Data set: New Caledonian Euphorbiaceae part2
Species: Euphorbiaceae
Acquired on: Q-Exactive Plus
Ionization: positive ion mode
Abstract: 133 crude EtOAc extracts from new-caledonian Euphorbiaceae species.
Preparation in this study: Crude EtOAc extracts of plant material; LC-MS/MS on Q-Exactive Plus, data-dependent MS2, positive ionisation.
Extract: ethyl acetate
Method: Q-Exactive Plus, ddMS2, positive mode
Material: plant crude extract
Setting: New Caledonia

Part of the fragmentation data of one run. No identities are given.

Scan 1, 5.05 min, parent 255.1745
strong (>30%): 147.080 161.096 171.080 185.096 199.112 213.127 255.174
medium (5-30%): 55.055 69.070 81.070 83.086 95.086 109.102 121.065 135.081 159.080 173.096 187.112 200.116 212.120 226.135 227.143

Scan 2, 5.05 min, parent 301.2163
strong (>30%): 301.216
medium (5-30%): 93.070 95.086 107.086 109.101 119.086 121.101 123.117 133.101 135.081 135.117 147.081 185.097 185.132 199.111 213.127 215.070 227.143 255.212 259.206 273.223 283.205

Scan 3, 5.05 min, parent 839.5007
strong (>30%): 518.295 839.500
medium (5-30%): 519.297 573.335 601.330 632.373 633.371 645.388 646.393 712.432 713.433 811.505 812.509
weak (<5%): 372.222 408.260 472.287 473.282 518.007 574.340 602.323 627.382 741.423

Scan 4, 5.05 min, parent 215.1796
strong (>30%): 131.086 145.101 159.117 215.179
medium (5-30%): 69.070 79.055 81.070 93.070 95.086 105.070 107.086 109.101 117.070 119.086 121.101 123.117 133.101 135.117 141.000 159.081 172.125 173.132

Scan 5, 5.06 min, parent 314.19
strong (>30%): 199.112 241.159
medium (5-30%): 147.080 185.096 200.117 213.127 214.135 227.107 227.142 242.163 268.263
weak (<5%): 160.088 171.080 173.096 187.111 211.112 215.142 218.868 226.135 253.158 281.154 314.187

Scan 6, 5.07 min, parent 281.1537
strong (>30%): 211.112
medium (5-30%): 55.055 83.086 183.117 212.115 223.112 225.127 235.148 238.135 239.143 248.119 263.143 266.130 281.153
weak (<5%): 169.101 185.096 197.096 209.133 220.125 224.118 237.128 253.158

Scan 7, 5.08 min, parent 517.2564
strong (>30%): 203.068 337.177 517.256
medium (5-30%): 60.045 202.060 338.181
weak (<5%): 85.029 102.092 224.813 280.264

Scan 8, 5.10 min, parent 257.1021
strong (>30%): 227.055 242.078
medium (5-30%): 63.895 195.065 197.044 199.060 209.044 212.068 213.076 223.060 228.058 241.071 243.082 257.102
weak (<5%): 63.898 153.055 165.054 181.050 224.065 226.048 227.092

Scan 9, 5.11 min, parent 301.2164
strong (>30%): 121.065 135.117 147.080 149.096 187.112 301.216
medium (5-30%): 60.045 81.070 93.070 95.086 107.086 109.102 121.101 123.117 145.065 159.080 161.096 173.096 175.148 199.112 213.127 283.205

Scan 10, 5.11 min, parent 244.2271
strong (>30%): 62.061
medium (5-30%): 57.071 71.086 85.102 95.086 109.102 227.200
weak (<5%): 67.055 81.070 83.086 116.972 123.117 210.883 226.216 233.900 238.878

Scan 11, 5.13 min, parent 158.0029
strong (>30%): 97.008 106.992 115.964 125.003
medium (5-30%): 55.935 74.938 78.998 117.960 128.951 133.975
weak (<5%): 76.933 92.948 102.092 130.008 135.945 135.970 146.961 148.018

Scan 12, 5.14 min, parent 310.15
strong (>30%): 251.106 252.112 266.130 267.137 268.141
medium (5-30%): 69.034 198.102 211.112 223.111 234.103 239.143 248.119 249.126 250.131 253.118 263.143 264.147 265.123 281.154 291.137 294.125 295.127

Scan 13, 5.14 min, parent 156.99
strong (>30%): 74.938 106.992 115.964 125.003
medium (5-30%): 78.998 92.948 97.008 133.975
weak (<5%): 116.973

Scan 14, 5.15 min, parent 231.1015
strong (>30%): 171.080 185.096
medium (5-30%): 157.101 170.073 172.084 186.099 189.091 213.091 231.101
weak (<5%): 129.070 142.078 143.086 145.065 159.080 161.096 167.086

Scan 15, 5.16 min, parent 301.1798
strong (>30%): 147.081 173.096 185.096 187.112 197.096 199.112 213.127 267.174
medium (5-30%): 111.081 149.096 159.081 160.088 188.119 189.127 198.100 200.117 201.127 211.112 214.134 215.142 241.159 268.178

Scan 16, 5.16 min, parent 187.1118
strong (>30%): 159.081 172.088 187.112
medium (5-30%): 131.086 145.065 158.073 159.117 169.101
weak (<5%): 55.935 79.055 88.022 117.070 121.065 129.070 141.070 144.057 144.094 145.101 146.073 154.078 160.084 173.092

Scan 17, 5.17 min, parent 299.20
strong (>30%): 163.075 197.096 213.127 267.174 299.200
medium (5-30%): 95.086 111.081 123.117 135.080 147.080 159.080 160.088 173.096 185.096 187.112 188.119 199.112 211.111 214.134 225.127 239.143 281.190

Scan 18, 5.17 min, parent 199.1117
strong (>30%): 184.088 199.112
medium (5-30%): 156.093 158.073 171.080
weak (<5%): 64.008 106.992 121.065 128.062 129.070 143.086 145.065 155.085 157.065 157.101 165.070 166.078 169.065 171.117 181.101 183.081 185.092

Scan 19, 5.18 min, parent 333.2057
strong (>30%): 267.175 300.209
medium (5-30%): 55.019 111.081 149.096 160.089 161.096 163.076 173.097 187.112 188.120 197.097 201.127 213.128 214.136 239.143 268.178 282.198 285.186 287.201 301.213
weak (<5%): 174.104

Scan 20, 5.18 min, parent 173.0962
strong (>30%): 158.073 173.096
medium (5-30%): 145.065 145.102 155.086
weak (<5%): 105.070 117.070 129.070 130.078 131.086 131.930 143.086 146.105 150.015 157.065 159.076 171.081

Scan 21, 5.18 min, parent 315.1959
strong (>30%): 315.196
medium (5-30%): 95.086 147.081 163.076 177.091 185.097 187.112 189.091 199.111 203.107 211.112 213.128 227.107 229.123 241.123 255.174 269.190 273.185 279.175 287.202 297.186
weak (<5%): 159.081

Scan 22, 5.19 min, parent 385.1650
strong (>30%): 297.113 297.149
medium (5-30%): 149.060 151.040 173.096 237.128 265.123 284.105 293.118 298.120 310.120 325.144
weak (<5%): 65.002 137.060 221.097 250.100 251.106 265.087 282.090 283.096 294.124 299.124

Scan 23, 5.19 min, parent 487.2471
strong (>30%): 337.178 487.245
medium (5-30%): 142.939
weak (<5%): 109.101 291.104 338.183 363.162 367.284 391.846 415.252

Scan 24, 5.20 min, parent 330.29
strong (>30%): 74.061
medium (5-30%): 60.045 75.064
weak (<5%): 56.050 72.045 81.070 281.267

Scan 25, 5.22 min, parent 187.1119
strong (>30%): 159.080 172.088 187.112
medium (5-30%): 88.022 131.086 145.065 145.101 158.073 159.117 169.101
weak (<5%): 55.935 79.055 105.935 117.070 119.976 135.945 141.070 144.093 146.072 160.084 163.940 173.092

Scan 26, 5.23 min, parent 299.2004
strong (>30%): 109.101 123.081 147.080 159.080 213.127 271.206 299.200
medium (5-30%): 95.086 97.065 119.086 133.102 159.117 173.095 183.117 185.132 187.075 187.112 197.096 201.127 215.142 257.153 257.190

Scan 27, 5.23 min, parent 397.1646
strong (>30%): 209.117 347.128 364.130 379.154
medium (5-30%): 98.097 163.076 165.091 189.055 191.107 209.082 319.096 319.133 332.104 333.112 335.091 336.099 349.107 351.122 365.134 397.165
weak (<5%): 159.080 380.158

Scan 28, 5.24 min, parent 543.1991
strong (>30%): 147.080
medium (5-30%): 148.084 543.194
weak (<5%): 83.984 137.097 147.119 177.055 187.113 197.081 211.095 213.128 279.938

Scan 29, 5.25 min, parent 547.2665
strong (>30%): 233.078 337.177 547.266
medium (5-30%): 218.054 338.180
weak (<5%): 111.145 145.028 167.987 177.054 193.087 220.023 234.080 241.079 305.267

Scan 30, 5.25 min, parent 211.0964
strong (>30%): 123.081 151.075 196.073
medium (5-30%): 91.055 93.070 95.049 108.057 119.049 121.065 136.052 148.052 152.079 163.039 165.091 168.078 179.070 181.049 197.077 211.096
weak (<5%): 133.065 149.024 153.054

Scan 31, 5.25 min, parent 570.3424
strong (>30%): 147.081
medium (5-30%): 145.966 263.912 271.096 300.943 301.105 304.003 567.697

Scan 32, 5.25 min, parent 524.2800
strong (>30%): 195.065 210.088 315.195
medium (5-30%): 147.080 163.039 197.081 211.093 237.075
weak (<5%): 109.065 135.080 137.060 161.096 163.075 167.070 173.095 182.057 187.111 196.070 199.111 201.127 215.143 451.209

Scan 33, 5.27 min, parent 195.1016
strong (>30%): 107.049 135.080 163.075 167.070
medium (5-30%): 103.055 105.070 154.062 180.078 195.102
weak (<5%): 64.090 79.055 91.054 95.049 108.053 115.054 117.070 135.044 145.076 164.079 166.995 168.073 185.006

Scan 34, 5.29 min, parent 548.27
strong (>30%): 233.078 337.177 338.181 548.270
medium (5-30%): 218.054 234.081
weak (<5%): 233.055 233.101 311.090 339.192

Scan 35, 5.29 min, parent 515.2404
strong (>30%): 203.068 335.161 515.240
medium (5-30%): 65.969
weak (<5%): 65.966 147.045 147.080 202.060 336.166 354.656 485.192 500.220

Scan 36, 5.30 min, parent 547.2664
strong (>30%): 218.054 233.078 337.176 547.265
medium (5-30%): 338.180
weak (<5%): 54.988 101.116 127.111 145.064 149.058 267.944 320.872 434.871 510.774

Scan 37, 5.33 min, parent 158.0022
strong (>30%): 97.008 106.992 115.964 125.002
medium (5-30%): 55.935 74.938 76.933 78.997 92.948 117.959 128.950 133.974
weak (<5%): 102.091 130.008 135.945 135.970 146.961 148.018

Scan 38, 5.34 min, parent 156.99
strong (>30%): 74.938 106.992 115.964 125.002
medium (5-30%): 78.997 92.948 97.008 133.974

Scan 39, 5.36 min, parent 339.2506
strong (>30%): 339.250
medium (5-30%): 81.070 95.086 109.101 121.101 149.161 154.177 211.111 293.120 317.130 318.903

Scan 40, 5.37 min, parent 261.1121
strong (>30%): 243.101 261.110
medium (5-30%): 215.107 225.091 228.078 244.105
weak (<5%): 69.034 81.070 95.086 135.117 192.962 197.096 201.054 226.094 233.117 243.210

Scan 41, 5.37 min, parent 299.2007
strong (>30%): 123.117 147.080 149.096 173.096 299.199
medium (5-30%): 81.070 95.086 109.101 121.065 121.101 145.065 159.080 161.096 175.111 187.112 199.112 201.127 211.112 213.127 225.127 243.174 281.190

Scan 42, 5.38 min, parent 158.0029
strong (>30%): 97.008 106.992 115.964 125.003
medium (5-30%): 55.935 74.938 76.934 78.998 92.948 102.092 117.960 128.951 133.975
weak (<5%): 135.945 135.970 146.961

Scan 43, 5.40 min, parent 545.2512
strong (>30%): 233.078 335.161 545.251
medium (5-30%): 218.054 234.082 515.205
weak (<5%): 177.054 336.165

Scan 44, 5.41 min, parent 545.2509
strong (>30%): 233.078 335.161 545.250
medium (5-30%): 218.055 234.082 336.164 515.205
weak (<5%): 219.058 516.206

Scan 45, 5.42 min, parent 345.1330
strong (>30%): 103.055 107.050 131.049 133.065 135.080 137.060 148.052 161.060 163.075 165.055 167.070 176.047 178.062
medium (5-30%): 105.070 145.065 153.055 181.086 191.070 193.086 225.091 253.086 255.232

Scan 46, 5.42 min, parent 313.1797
strong (>30%): 147.080 161.096
medium (5-30%): 69.034 99.044 135.080 139.075 159.080 173.096 175.112 185.096 187.112 199.112 211.112 211.148 213.090 213.127 223.111 225.127 227.142 267.176 295.170 313.179

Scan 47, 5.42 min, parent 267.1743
strong (>30%): 185.096 197.096 211.112 225.127 267.174
medium (5-30%): 69.070 81.070 83.086 95.086 107.086 147.080 161.096 173.096 183.117 197.132 198.103 199.112 211.146 212.118 224.118 237.127 252.151

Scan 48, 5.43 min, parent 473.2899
strong (>30%): 145.028 177.055
medium (5-30%): 81.071 95.086 107.086 137.060 178.058 187.076 201.091 413.268 431.277
weak (<5%): 67.055 69.070 117.034 121.101 175.075 189.091 215.106 241.122 301.143 395.258 427.286

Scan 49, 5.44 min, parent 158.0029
strong (>30%): 97.008 106.992 115.964 125.003
medium (5-30%): 55.935 74.938 76.934 78.998 92.949 102.092 117.960 128.951 133.975
weak (<5%): 94.944 116.961 130.008 135.945 135.970 146.961 148.018 158.003

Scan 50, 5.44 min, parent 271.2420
strong (>30%): 81.070 95.086 109.101 149.132 163.148 175.148 271.242
medium (5-30%): 69.070 93.070 105.070 107.086 119.086 121.101 123.117 133.101 135.117 145.101 147.117 161.132 189.164 201.164 215.179

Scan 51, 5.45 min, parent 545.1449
strong (>30%): 445.091 459.107 471.107 487.102
medium (5-30%): 414.072 415.081 427.081 428.087 429.100 430.111 441.098 444.084 453.096 455.075 456.083 460.112 470.100 472.069 488.106 502.124 545.145
weak (<5%): 438.074

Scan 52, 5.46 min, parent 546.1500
strong (>30%): 427.081 445.091 459.107 460.111 471.106 487.102
medium (5-30%): 414.072 415.079 428.086 429.099 430.108 441.099 442.103 444.083 446.095 455.075 456.083 457.088 470.099 472.119 488.106 502.126

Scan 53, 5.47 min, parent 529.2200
strong (>30%): 186.065
medium (5-30%): 65.097 171.042 187.072 213.090 317.178 529.219
weak (<5%): 65.094 107.086 113.959 119.990 175.038 177.054 189.005 335.189

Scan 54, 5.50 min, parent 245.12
strong (>30%): 185.096 199.111
medium (5-30%): 170.072 171.080 184.088 186.099 227.106
weak (<5%): 95.086 143.085 145.065 157.101 158.073 159.081 171.117 181.101 199.075 200.114 209.096 245.117

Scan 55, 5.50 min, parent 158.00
strong (>30%): 97.008 106.992 115.964 125.003
medium (5-30%): 55.935 74.938 76.933 78.997 92.948 102.092 117.960 128.951 133.975
weak (<5%): 94.944 116.961 130.008 135.945 135.970 142.077 146.961 148.018

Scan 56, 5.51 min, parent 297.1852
strong (>30%): 111.081 211.112
medium (5-30%): 69.034 95.086 109.102 147.080 173.096 185.096 187.112 196.088 197.096 199.112 212.116 213.127 225.127 237.128 239.143 250.135 253.159 264.151 279.174 297.185

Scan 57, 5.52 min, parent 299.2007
strong (>30%): 173.096 187.112 199.112 211.112 213.127
medium (5-30%): 55.055 83.086 85.065 99.081 109.101 147.080 159.081 185.096 197.096 201.127 215.143 225.127 227.143 239.143 241.159 281.190 299.200

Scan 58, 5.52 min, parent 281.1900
strong (>30%): 95.086 109.101 173.096 187.112 197.096 211.112 225.127 239.143 281.190
medium (5-30%): 55.055 83.086 147.080 161.096 171.081 185.096 199.112 212.116 237.127 238.135 252.151 253.158 266.166

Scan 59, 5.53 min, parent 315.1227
strong (>30%): 103.055 131.049 137.060 148.052 163.076 176.047
medium (5-30%): 107.050 109.065 135.081 149.059 151.075 164.082 165.055 185.097 191.070 195.081 199.112 223.076 227.106 253.087 272.104 287.127

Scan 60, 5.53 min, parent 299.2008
strong (>30%): 173.096 187.112 199.112 211.112 213.128
medium (5-30%): 55.055 83.086 99.081 147.080 171.081 174.100 185.096 188.115 197.096 201.128 212.116 214.131 215.143 225.127 239.143 281.190 282.194

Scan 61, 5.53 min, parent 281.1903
strong (>30%): 95.086 109.102 173.096 187.112 197.096 211.112 225.128 239.143 281.190
medium (5-30%): 55.055 83.086 147.081 161.096 171.081 185.096 199.112 212.116 226.132 237.128 252.151 253.157 266.167

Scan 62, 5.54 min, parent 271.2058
strong (>30%): 173.096 187.112 201.128 271.206
medium (5-30%): 57.071 147.081 159.081 161.097 174.100 215.143
weak (<5%): 69.071 145.065 145.101 158.073 175.112 185.096 188.115 199.112 200.120 202.131 216.147 229.160

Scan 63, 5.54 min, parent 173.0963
strong (>30%): 158.073 173.096
medium (5-30%): 145.065 145.101 155.086
weak (<5%): 91.055 105.070 117.070 129.070 130.078 131.086 131.930 143.086 146.105 153.070 156.089 157.065 159.077
